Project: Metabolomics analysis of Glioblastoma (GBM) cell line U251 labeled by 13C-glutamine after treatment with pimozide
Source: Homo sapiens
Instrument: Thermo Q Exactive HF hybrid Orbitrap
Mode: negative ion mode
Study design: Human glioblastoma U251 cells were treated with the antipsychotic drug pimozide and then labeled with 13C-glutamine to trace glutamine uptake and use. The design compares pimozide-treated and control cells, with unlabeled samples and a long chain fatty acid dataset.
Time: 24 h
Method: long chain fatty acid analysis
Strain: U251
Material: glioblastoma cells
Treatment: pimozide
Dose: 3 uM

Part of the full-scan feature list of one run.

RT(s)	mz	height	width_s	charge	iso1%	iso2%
381	498.290	6.5e5	3	1	32	10
381	383.050	4.4e5	6	1	26	-
382	297.219	9.3e4	6	-	-	-
382	295.155	2.4e5	13	-	-	-
382	253.180	2.3e5	5	1	20	-
382	451.318	1.9e5	5	-	-	-
382	255.106	1.9e5	6	1	17	-
382	427.273	9.2e4	4	-	-	-
382	437.303	2.4e5	9	1	29	-
382	454.293	1.8e5	5	1	23	-
383	281.143	2.3e5	3	1	14	-
383	270.171	1.2e5	5	-	-	-
383	285.207	2.2e5	10	-	-	-
384	301.121	1.4e5	3	1	19	-
384	279.127	3.3e5	3	-	-	-
385	327.164	1.1e5	5	-	-	-
385	327.145	2.8e5	4	-	-	-
387	213.150	4.7e5	13	-	-	-
387	218.987	1.7e5	4	-	-	-
387	427.986	1.4e5	3	-	-	-
388	223.101	1.5e5	3	-	-	-
388	323.151	1.4e5	8	1	21	-
389	313.148	1.0e5	4	-	-	-
390	187.134	6.0e5	8	1	11	-
390	201.077	1.3e5	13	-	-	-
390	241.145	2.0e5	12	1	14	-
390	371.133	1.6e5	6	-	-	-
390	229.072	1.3e5	11	-	-	-
391	385.148	1.1e5	12	1	22	-
391	201.114	2.2e5	13	1	12	-
392	255.106	6.2e5	3	1	15	-
392	249.153	1.2e5	17	-	-	-
393	265.142	1.3e5	7	1	16	-
393	353.197	1.1e5	12	-	-	-
396	225.150	2.3e5	13	1	15	-
396	283.101	2.7e5	4	1	16	7
396	209.155	6.4e5	5	-	-	-
397	210.159	8.7e4	5	-	-	-
397	343.261	9.9e4	4	1	20	-
397	533.107	2.0e5	4	-	-	-
399	379.234	1.1e5	4	1	20	-
399	317.107	1.4e5	4	1	16	-
400	324.232	8.9e4	11	-	-	-
401	349.279	3.8e5	15	-	-	-
402	335.264	3.5e5	15	1	15	-
402	340.196	1.3e5	4	-	-	-
403	498.290	3.1e5	3	1	32	9
404	191.108	2.0e5	12	-	-	-
405	378.287	2.4e5	14	-	-	-
405	313.148	1.8e5	3	1	16	-
406	237.150	3.7e5	11	1	16	-
406	263.132	1.7e5	3	1	14	-
406	445.187	3.6e5	11	1	29	-
407	215.166	1.9e5	7	1	14	-
407	337.171	2.3e5	10	-	-	-
408	239.129	3.6e5	15	-	-	-
408	310.175	3.7e5	10	-	-	-
409	452.259	9.2e4	5	1	30	-
409	340.196	1.2e5	4	-	-	-
411	427.066	1.3e5	5	1	33	-
411	392.302	2.1e5	13	-	-	-
411	325.148	1.1e5	5	-	-	-
411	492.076	1.0e5	4	-	-	-
411	446.084	1.0e5	6	-	-	-
411	529.094	1.8e5	5	1	33	14
412	211.134	4.9e5	9	1	14	-
412	410.303	2.2e5	5	-	-	-
412	515.079	2.0e5	5	1	32	-
412	461.071	6.4e5	6	-	-	-
412	462.074	1.8e5	5	-	-	-
412	547.015	1.1e5	5	-	-	-
412	257.140	8.6e4	8	-	-	-
413	789.382	1.5e5	3	1	48	19
413	481.296	2.8e5	4	1	26	-
413	467.280	2.2e5	4	1	29	-
414	515.225	1.5e5	3	1	30	-
414	384.287	1.5e5	3	1	24	-
414	449.147	9.4e4	3	-	-	-
414	440.206	2.0e5	3	-	-	-
414	229.145	3.5e5	8	-	-	-
414	269.131	2.9e5	3	1	17	-
414	459.216	1.7e5	4	-	-	-
414	323.150	1.5e5	6	1	21	-
414	469.289	1.3e5	4	1	40	-
414	377.257	1.0e5	3	1	21	38
414	431.313	1.1e5	3	1	20	-
415	251.165	9.8e4	7	-	-	-
415	279.128	2.3e5	4	1	14	-
415	229.181	1.5e5	7	-	-	-
416	199.134	2.3e5	9	1	13	-
416	270.208	5.3e5	6	1	17	-
416	185.119	1.2e5	16	-	-	-
418	437.302	3.3e5	6	-	-	-
418	454.293	2.8e5	6	-	-	-
418	451.318	2.8e5	6	1	28	-
418	313.166	1.7e5	9	-	-	-
418	438.306	9.5e4	6	-	-	-
419	427.273	1.3e5	6	-	-	-
420	227.166	3.0e5	10	1	15	-
423	311.187	1.3e5	8	1	20	-
